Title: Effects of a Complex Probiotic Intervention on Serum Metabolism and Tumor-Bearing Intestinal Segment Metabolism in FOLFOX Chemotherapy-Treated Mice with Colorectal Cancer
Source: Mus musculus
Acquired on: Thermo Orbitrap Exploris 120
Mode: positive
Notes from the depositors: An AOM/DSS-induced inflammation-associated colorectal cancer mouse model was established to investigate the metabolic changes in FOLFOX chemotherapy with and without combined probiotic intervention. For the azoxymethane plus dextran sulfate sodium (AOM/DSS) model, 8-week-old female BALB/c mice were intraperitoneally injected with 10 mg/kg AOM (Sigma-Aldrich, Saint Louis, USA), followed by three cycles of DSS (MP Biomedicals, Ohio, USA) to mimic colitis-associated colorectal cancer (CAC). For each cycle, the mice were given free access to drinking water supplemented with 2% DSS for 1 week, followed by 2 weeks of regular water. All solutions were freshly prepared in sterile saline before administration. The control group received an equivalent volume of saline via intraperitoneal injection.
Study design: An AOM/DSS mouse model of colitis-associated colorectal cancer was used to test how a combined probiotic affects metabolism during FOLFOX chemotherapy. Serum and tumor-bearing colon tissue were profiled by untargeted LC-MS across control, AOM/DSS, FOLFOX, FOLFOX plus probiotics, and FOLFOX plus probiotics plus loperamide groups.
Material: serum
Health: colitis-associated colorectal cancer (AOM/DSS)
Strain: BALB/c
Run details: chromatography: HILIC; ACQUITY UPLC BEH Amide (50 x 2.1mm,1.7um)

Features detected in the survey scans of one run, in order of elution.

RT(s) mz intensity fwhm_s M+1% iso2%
170 198.124 9.3e4 19 - -
170 413.084 9.0e4 5 - -
170 289.072 8.8e4 7 - -
171 104.053 2.1e6 5 - -
171 293.063 1.2e6 3 - -
171 541.816 5.2e5 3 61 -
171 530.830 5.1e5 3 59 -
171 524.096 5.1e5 2 47 -
171 111.017 5.0e5 7 - -
171 102.055 3.1e5 7 - -
171 346.223 3.1e5 3 - -
171 103.087 2.2e5 4 - -
171 319.103 1.9e5 4 - -
171 116.082 1.9e5 10 - -
171 218.064 1.8e5 6 - -
171 188.082 1.6e5 17 - -
171 151.058 1.5e5 5 - -
171 302.085 1.4e5 5 34 -
171 87.026 8.8e4 3 - -
171 309.043 8.8e4 6 - -
171 279.047 8.2e4 6 - -
171 318.059 8.1e4 7 - -
171 148.097 1.5e6 3 - -
171 102.037 4.6e5 12 - -
171 348.135 3.3e5 4 - -
171 106.049 1.0e5 3 - -
171 197.140 9.9e4 7 - -
171 292.127 8.6e4 7 - -
172 239.100 9.7e5 3 - -
172 246.134 6.7e5 4 - -
172 114.066 4.9e5 19 - -
172 121.040 4.8e5 3 - -
172 144.982 3.8e5 12 - -
172 255.074 3.5e5 2 - -
172 249.085 2.8e5 5 - -
172 217.118 2.3e5 6 - -
172 184.073 1.8e5 6 - -
172 265.059 1.7e5 12 - -
172 297.121 1.6e5 4 - -
172 95.060 1.2e5 3 - -
173 773.077 2.8e6 4 21 30
173 127.025 2.4e6 3 - -
173 523.048 2.3e6 4 17 15
173 751.096 2.1e6 3 26 29
173 376.051 1.7e6 3 - -
173 398.034 1.5e6 3 - -
173 876.110 1.5e6 3 - -
173 163.978 1.4e6 3 - -
173 108.011 1.4e6 3 - -
173 120.048 1.2e6 11 6 -
173 89.035 1.1e6 15 - -
173 221.092 9.9e5 5 12 -
173 126.016 9.7e5 3 - -
173 648.063 8.3e5 4 34 22
173 126.017 7.6e5 2 - -
173 1018.153 7.0e5 2 - -
173 156.077 6.8e5 5 - -
173 585.555 6.8e5 3 37 -
173 127.021 6.6e5 3 - -
173 116.071 6.3e5 12 - -
173 128.026 6.1e5 3 - -
173 878.107 5.7e5 2 - -
173 1023.105 4.6e5 3 52 -
173 593.539 4.5e5 5 53 -
173 699.577 3.8e5 3 45 -
173 218.092 3.8e5 5 - -
173 656.047 3.8e5 4 - -
173 770.070 3.8e5 3 - -
173 204.995 3.6e5 7 - -
173 718.554 3.6e5 4 - -
173 586.553 3.5e5 3 - -
173 832.578 3.2e5 3 72 -
173 127.019 3.2e5 3 - -
173 126.030 3.1e5 3 - -
173 771.068 3.1e5 3 47 -
173 896.082 2.9e5 3 52 110
173 657.045 2.9e5 4 - -
173 719.553 2.8e5 4 - -
173 895.084 2.8e5 3 - -
173 496.340 2.7e5 5 - -
173 762.083 2.6e5 3 56 -
173 273.018 2.3e5 3 - -
173 541.016 2.3e5 5 - -
173 236.103 2.2e5 6 - -
173 835.582 2.0e5 3 - -
173 843.569 1.9e5 3 85 -
173 825.590 1.9e5 3 - -
173 957.591 1.8e5 3 92 -
173 219.076 1.8e5 5 - -
173 237.087 1.7e5 5 - -
173 150.000 1.7e5 4 - -
173 770.568 1.6e5 3 - -
173 906.077 1.6e5 3 74 -
173 1039.079 1.6e5 3 - -
173 84.044 1.5e5 18 - -
173 234.087 1.4e5 6 - -
173 223.006 1.3e5 6 - -
173 129.102 1.3e5 20 - -
173 246.022 1.3e5 6 - -
173 960.596 1.3e5 3 - -
173 136.062 1.3e5 18 - -
173 833.075 1.2e5 3 - -
173 777.068 1.2e5 3 - -
173 112.051 1.2e5 14 - -
173 968.583 1.1e5 3 93 -
173 1031.091 1.1e5 3 - -
173 719.052 1.1e5 3 - -
173 92.017 9.5e4 10 - -
173 576.058 9.1e4 3 - -
173 126.028 8.3e5 3 - -
173 126.027 6.9e5 3 - -
173 707.563 4.7e5 4 - -
173 708.561 3.4e5 3 31 105
173 101.071 3.4e5 10 - -
173 781.062 2.8e5 4 52 -
173 168.077 2.4e5 10 - -
173 255.134 2.4e5 3 - -
173 824.592 2.3e5 3 - -
173 237.123 2.1e5 3 - -
173 331.137 1.9e5 3 - -
173 1020.092 1.8e5 3 93 -
173 130.050 1.5e5 8 - -
173 594.039 1.4e5 3 - -
173 656.547 1.4e5 4 - -
173 189.018 1.3e5 6 - -
173 183.113 1.3e5 17 - -
173 235.071 1.2e5 3 - -
174 582.547 8.6e5 5 43 -
174 143.118 6.7e5 3 - -
174 645.055 5.9e5 4 50 -
174 84.081 4.1e5 16 - -
174 168.044 3.1e5 3 - -
174 637.070 3.0e5 3 40 -
174 266.075 2.9e5 4 - -
174 249.098 2.8e5 5 - -
174 126.091 2.2e5 3 - -
174 583.048 2.2e5 4 - -
174 645.556 2.1e5 4 - -
174 145.097 2.1e5 7 - -
174 168.066 2.0e5 4 - -
174 638.068 1.8e5 3 - -
174 227.103 1.6e5 6 - -
174 190.082 1.6e5 4 - -
174 309.166 1.5e5 10 - -
174 144.066 1.4e5 18 - -
174 74.060 1.4e5 38 - -
174 266.054 1.4e5 7 - -
174 88.039 1.1e5 3 - -
175 395.526 2.6e6 3 - -
175 383.116 1.1e6 4 14 -
175 171.076 1.1e6 4 - -
175 180.087 9.2e5 5 - -
175 457.532 8.0e5 5 35 -
175 397.021 7.6e5 3 - -
175 396.524 7.5e5 3 - -
175 520.040 6.5e5 4 39 -
175 198.097 6.0e5 4 - -
175 160.097 5.4e5 5 - -
175 133.097 5.0e5 11 - -
175 664.030 4.6e5 5 - -
175 789.046 4.5e5 5 - -
175 244.108 4.2e5 7 - -
175 162.076 4.1e5 10 - -
175 574.559 3.9e5 4 46 -
175 914.060 3.8e5 4 - -
175 152.071 3.2e5 5 - -
175 575.557 3.1e5 4 - -
175 531.028 2.4e5 3 - -
175 99.092 2.3e5 18 - -
175 250.080 2.2e5 5 - -
175 115.087 2.0e5 12 - -
175 352.129 2.0e5 4 - -
175 520.540 1.9e5 3 - -
175 458.033 1.7e5 4 - -
175 183.077 1.6e5 9 - -
175 791.044 1.5e5 4 - -
175 726.538 1.4e5 4 - -
175 916.057 1.4e5 4 - -
175 584.046 1.4e5 4 - -
175 145.050 1.3e5 3 - -
175 221.063 1.2e5 3 - -
175 354.145 1.2e5 2 - -
175 226.079 6.6e4 3 - -
175 469.047 2.7e6 3 13 -
175 270.010 2.0e6 3 - -
175 398.021 2.0e6 3 21 25
175 262.552 1.8e6 3 - -
175 328.055 1.7e6 3 18 18
175 200.044 1.5e6 3 - -
175 524.096 1.4e6 3 - -
175 453.070 1.1e6 3 30 -
175 290.076 1.1e6 3 - -
175 106.086 8.7e5 4 - -
175 332.518 8.1e5 3 - -
175 122.081 5.7e5 14 - -
175 288.983 5.6e5 3 - -
175 579.082 4.3e5 2 - -
175 271.008 3.7e5 3 - -
175 346.177 3.1e5 3 - -
175 330.010 2.6e5 6 - -
175 273.006 2.2e5 5 - -
175 235.027 1.9e5 3 - -
175 286.108 1.7e5 4 - -
175 306.994 1.4e5 5 - -
175 291.017 1.2e5 4 - -
175 314.032 1.1e5 3 - -
175 176.116 8.2e4 13 - -
175 197.054 7.6e4 4 - -
176 390.106 1.2e6 5 - -
176 282.013 9.0e5 3 - -
176 307.026 2.2e5 4 - -
176 161.129 1.9e5 14 - -
176 302.085 1.7e5 4 - -
176 202.108 1.6e5 2 - -
176 158.996 1.5e5 4 - -
176 399.080 1.3e5 3 - -
176 595.125 1.1e5 3 - -
176 579.152 1.1e5 3 - -
176 309.043 9.7e4 3 - -
176 280.042 9.3e4 4 - -
176 130.159 7.2e4 5 - -
177 148.097 2.5e6 4 - -
177 406.080 1.0e6 14 - -
177 243.095 6.7e5 3 - -
177 263.074 4.4e5 6 - -
177 74.024 3.7e5 4 - -
177 153.088 2.7e5 8 - -
177 169.986 1.9e5 4 - -
177 196.097 1.4e5 2 - -
177 185.960 1.3e5 4 - -
177 142.086 1.3e5 11 - -
177 188.103 1.2e5 4 - -
177 330.098 1.2e5 4 - -
177 457.162 7.5e4 3 - -
177 170.079 6.8e4 4 - -
177 170.129 5.7e4 4 - -
177 202.180 5.3e4 4 - -
177 75.055 5.2e4 4 - -
177 127.098 1.0e6 17 6 -
177 430.162 2.8e5 14 - -
177 269.111 2.6e5 2 - -
177 378.129 2.2e5 3 - -
177 112.087 2.1e5 19 - -
177 429.058 2.0e5 3 - -
177 349.073 1.8e5 3 - -
177 318.059 1.5e5 6 33 -
177 365.047 1.2e5 3 - -
177 232.118 1.1e5 15 - -
177 145.109 8.8e4 6 - -
177 184.046 8.7e4 5 - -
177 184.090 8.7e4 3 - -
177 501.199 8.1e4 4 - -
177 241.093 6.8e4 4 - -
177 121.051 6.0e4 4 - -
177 139.123 5.9e4 4 - -
177 193.097 5.8e4 3 - -
177 146.165 5.4e4 4 - -
178 130.098 7.6e5 19 6 -
178 145.134 4.7e5 3 - -
178 146.081 4.1e5 3 - -
178 262.165 4.1e5 3 - -
178 169.058 3.5e5 2 - -
178 337.090 3.5e5 3 - -
178 196.023 3.1e5 4 - -
178 216.054 2.9e5 3 - -
178 200.023 2.6e5 23 - -
178 119.084 2.2e5 3 - -
178 234.027 1.9e5 3 - -
178 200.077 1.9e5 3 - -
178 189.160 1.5e5 16 - -
178 285.085 1.5e5 3 - -
178 379.064 1.4e5 6 - -
178 180.979 1.1e5 3 - -
178 183.085 1.1e5 4 - -
178 279.048 1.0e5 4 - -
178 166.051 1.0e5 4 - -
178 346.072 9.7e4 4 - -
178 279.093 9.2e4 4 - -
178 309.138 8.7e4 4 - -
178 141.005 8.2e4 5 - -
178 302.064 7.9e4 4 - -
178 216.134 6.4e4 5 - -
178 175.985 5.7e4 4 - -
178 133.079 5.7e4 4 - -
178 158.165 5.6e4 4 - -
178 176.983 5.3e4 3 - -
178 614.484 5.2e4 3 - -
179 188.128 1.3e6 3 - -
179 162.113 1.0e6 3 - -
179 144.102 9.4e5 3 - -
179 375.099 7.4e5 4 17 -
179 446.136 4.1e5 4 21 -
179 356.147 3.8e5 4 - -
179 402.098 2.7e5 4 - -
179 497.320 2.3e5 3 - -
179 304.061 1.7e5 4 - -
179 126.990 1.4e5 4 - -
179 197.140 1.2e5 6 - -
179 517.174 1.0e5 3 - -
179 473.135 1.0e5 3 - -
179 172.097 9.7e4 3 - -
179 116.986 9.6e4 6 - -
179 331.061 8.9e4 4 - -
179 308.101 8.3e4 3 - -
179 140.118 8.2e4 4 - -
179 225.207 7.9e4 19 - -
179 228.196 7.5e4 3 - -
179 182.032 7.4e4 4 - -
179 786.601 7.0e4 3 - -
179 337.142 6.7e4 4 - -
179 280.163 6.0e4 4 - -
179 345.135 5.3e4 3 - -
179 293.063 1.3e6 3 - -
179 318.191 8.8e5 2 - -
179 199.059 2.6e5 3 - -
179 180.102 2.0e5 2 - -
179 380.256 1.8e5 18 - -
179 121.105 1.2e5 3 - -
179 281.090 9.1e4 4 - -
180 267.111 1.7e6 3 - -
180 156.042 8.0e5 7 - -
180 241.155 8.0e5 3 - -
180 182.081 4.1e5 3 - -
180 196.952 2.5e5 10 - -
181 279.110 1.7e6 2 - -
181 294.929 1.0e6 7 - -
181 278.952 5.4e5 7 18 26
181 429.887 4.6e5 3 - -
181 347.941 3.7e5 4 - -
181 527.866 3.0e5 3 - -
181 257.993 2.5e5 3 - -
181 201.934 1.9e5 5 - -
181 396.791 1.5e5 7 - -
181 313.900 1.4e5 6 - -
181 314.845 1.3e5 6 - -
182 389.952 1.5e6 4 10 28
182 731.964 1.5e6 2 - -
182 635.986 1.5e6 3 - -
182 392.906 1.1e6 5 11 22
182 291.975 1.0e6 5 - -
182 668.737 7.6e5 4 32 -
182 487.929 5.2e5 3 - -
182 376.929 5.2e5 6 24 41
182 490.884 4.9e5 4 - -
182 520.036 3.5e5 3 - -
182 1064.615 3.3e5 3 - -
182 274.910 3.0e5 6 - -
182 356.855 2.8e5 5 - -
182 256.982 2.3e5 4 - -
182 566.708 2.1e5 3 - -
182 474.906 2.1e5 4 - -
182 225.970 2.0e5 5 - -
182 293.973 1.8e5 4 - -
182 220.941 1.8e5 5 - -
182 296.927 1.8e5 7 - -
182 612.814 1.6e5 4 - -
182 572.883 1.6e5 3 - -
182 208.014 1.6e5 5 - -
182 312.902 1.1e5 6 - -
182 412.822 1.1e5 5 - -
182 178.863 1.1e5 4 - -
182 293.858 1.0e5 5 - -
182 334.865 9.3e4 7 - -
182 486.838 2.4e6 3 - -
182 583.890 2.1e6 3 - -
182 192.907 1.6e6 4 - -
182 862.714 1.6e6 3 - -
182 822.780 1.5e6 3 - -
182 316.920 1.5e6 4 - -
182 428.796 1.5e6 4 - -
182 584.815 1.5e6 3 - -
182 330.819 1.4e6 5 - -
182 336.890 1.4e6 3 - -
182 628.801 1.3e6 3 24 -
182 864.707 1.3e6 3 - -
182 488.836 1.1e6 3 - -
182 532.846 1.0e6 3 - -
182 824.779 9.8e5 3 - -
182 962.680 9.7e5 3 - -
182 608.719 9.7e5 3 25 54
182 180.872 9.5e5 5 - -
182 472.785 9.4e5 4 - -
182 960.692 9.0e5 3 - -
182 414.897 8.9e5 4 - -
182 512.874 8.1e5 3 - -
182 205.998 8.0e5 3 - -
182 624.750 7.9e5 3 - -
182 630.783 7.8e5 4 - -
182 493.075 7.5e5 3 - -
182 964.661 7.3e5 3 - -
182 586.813 7.0e5 3 - -
182 238.913 6.7e5 4 - -
182 526.773 6.7e5 4 - -
182 804.673 6.7e5 3 - -
182 530.826 6.3e5 3 46 35
182 139.915 6.3e5 5 - -
182 706.695 6.3e5 3 - -
182 768.703 6.0e5 3 - -
182 510.741 5.4e5 5 - -
182 610.851 5.3e5 3 - -
